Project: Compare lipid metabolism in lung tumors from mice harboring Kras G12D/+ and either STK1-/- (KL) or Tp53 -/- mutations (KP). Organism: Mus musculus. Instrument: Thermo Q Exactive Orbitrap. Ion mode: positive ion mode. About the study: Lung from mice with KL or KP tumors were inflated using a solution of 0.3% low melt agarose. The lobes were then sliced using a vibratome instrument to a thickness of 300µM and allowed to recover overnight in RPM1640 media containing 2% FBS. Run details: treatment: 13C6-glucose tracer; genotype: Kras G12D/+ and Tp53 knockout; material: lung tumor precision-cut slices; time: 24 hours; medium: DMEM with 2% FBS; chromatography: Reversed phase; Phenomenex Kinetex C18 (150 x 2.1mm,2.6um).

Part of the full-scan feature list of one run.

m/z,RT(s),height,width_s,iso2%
767.598,714,2.4e7,7,-
775.626,714,2.0e7,7,32
1525.095,714,1.1e7,6,-
1522.084,714,1.1e7,5,57
771.612,715,3.8e7,7,87
722.511,715,1.3e7,8,-
770.609,715,2.7e7,8,-
1498.084,715,2.2e7,5,47
1501.095,715,2.0e7,5,38
1474.083,716,9.8e6,5,46
1477.094,716,9.0e6,5,-
743.532,716,6.8e7,6,12
740.522,717,2.8e8,6,12
832.584,717,3.0e7,6,15
1456.038,717,1.1e7,5,40
716.522,717,2.1e8,6,11
719.532,717,4.2e7,5,11
835.595,717,1.4e7,5,-
692.559,718,4.7e7,5,10
790.538,719,4.4e7,5,15
793.547,719,1.4e7,5,14
808.585,719,2.2e8,6,17
811.595,719,1.6e8,6,15
751.601,720,2.6e7,6,17
784.584,721,3.6e8,7,-
787.594,721,3.0e8,6,14
746.569,721,1.4e8,6,12
749.579,721,3.6e7,6,10
766.538,722,2.2e8,5,12
769.548,722,4.4e7,5,12
742.538,723,1.3e8,4,12
745.548,723,2.8e7,5,10
947.780,723,2.4e7,7,21
944.770,723,1.9e7,7,25
870.754,723,1.3e7,7,25
873.764,723,1.3e7,8,20
716.559,723,1.9e8,5,-
714.619,723,9.2e6,6,-
674.511,724,2.5e7,5,8
731.607,724,1.8e8,4,12
834.600,724,1.2e7,5,-
790.574,725,1.3e8,4,12
718.575,725,7.8e7,5,11
1518.146,725,1.8e7,5,-
1450.122,725,9.9e6,5,-
538.519,725,5.6e7,5,7
1521.156,725,2.1e7,5,37
520.508,726,9.8e7,5,7
756.550,726,1.1e7,8,-
1524.130,726,1.0e7,5,63
747.612,727,5.3e7,7,-
757.645,727,2.9e7,7,105
756.642,727,1.9e7,7,-
734.570,727,2.6e9,7,12
737.578,727,7.4e8,7,11
1468.131,727,3.1e8,6,43
745.605,727,4.9e7,7,-
748.615,727,4.4e7,7,-
744.602,727,4.3e7,7,-
743.598,727,3.5e7,7,-
761.659,727,3.2e7,7,75
742.595,727,3.1e7,7,-
753.632,727,2.6e7,7,80
765.673,727,1.4e7,7,-
749.618,728,5.1e7,7,70
1471.141,728,2.0e8,6,35
746.609,728,4.6e7,7,-
1496.224,728,1.1e7,6,84
1500.136,729,3.4e7,5,50
1482.090,729,3.2e7,5,-
748.527,729,1.5e8,7,11
766.574,730,1.9e8,6,11
775.595,730,1.2e7,6,18
692.522,731,1.4e7,5,10
1458.090,732,4.5e7,4,47
772.584,732,1.7e7,5,-
1476.137,732,1.0e7,3,-
1472.049,732,1.0e7,5,66
742.574,732,8.8e7,5,-
724.528,733,6.1e8,6,11
1448.048,733,3.6e7,4,44
757.622,733,1.2e7,6,15
1494.148,734,4.0e7,6,52
1497.157,734,3.6e7,6,40
771.599,734,2.0e7,5,-
768.589,734,1.3e8,6,13
700.527,734,7.3e7,6,9
1484.105,734,2.7e7,5,63
1528.166,734,9.7e6,6,-
763.594,735,6.3e8,7,14
744.590,735,6.2e7,6,10
774.542,735,3.2e7,7,-
760.585,735,1.4e9,8,14
773.628,735,3.3e7,7,-
777.641,735,2.0e7,7,36
769.614,735,1.9e7,7,-
792.590,736,4.3e7,11,13
770.617,736,1.9e7,6,-
818.606,736,1.5e7,8,-
1523.173,736,7.8e7,5,40
